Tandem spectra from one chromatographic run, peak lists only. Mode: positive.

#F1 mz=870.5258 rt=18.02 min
97.101|4  109.101|4  135.116|3  155.011|28  237.222|9  311.259|37  339.289|100  870.523|71

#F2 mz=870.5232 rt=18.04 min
95.085|6  135.117|4  155.010|24  237.222|6  311.258|38  339.289|100  870.524|83

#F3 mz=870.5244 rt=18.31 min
98.985|5  155.011|56  311.259|63  339.290|71  870.521|100

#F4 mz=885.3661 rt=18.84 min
119.086|100  377.056|9  495.134|5  649.212|8  689.242|9  767.290|6  807.318|7  885.367|86

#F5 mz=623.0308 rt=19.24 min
95.085|16  269.938|10  289.943|13  331.954|24  351.962|15  393.970|39  413.977|25  455.987|25  481.425|100  540.006|67  623.032|95

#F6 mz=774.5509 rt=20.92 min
70.065|14  95.086|4  115.087|100  197.082|22  774.547|58

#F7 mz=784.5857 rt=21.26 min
115.087|100  223.076|13  377.317|12  502.331|4  782.542|22  784.585|65

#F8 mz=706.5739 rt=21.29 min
70.065|15  95.085|5  115.087|100  349.286|8  706.571|65

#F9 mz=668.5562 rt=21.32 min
70.065|17  115.087|100  141.066|4  668.558|57

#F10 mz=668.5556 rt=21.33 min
70.065|14  115.087|100  141.067|4  323.269|4  668.556|55

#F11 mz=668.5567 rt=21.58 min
70.065|15  115.087|100  201.124|4  668.556|46

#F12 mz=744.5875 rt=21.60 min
70.065|9  115.087|89  135.117|5  196.097|100  744.586|54

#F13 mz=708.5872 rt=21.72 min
70.065|17  86.059|5  115.087|100  141.066|5  708.587|72

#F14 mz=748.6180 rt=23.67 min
70.065|12  115.087|100  141.067|5  746.570|13  748.618|44

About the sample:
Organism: Vibrio
Mass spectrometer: impact II
Sample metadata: extract: Lyophilized; strain: MCA32; medium: agar
Dataset: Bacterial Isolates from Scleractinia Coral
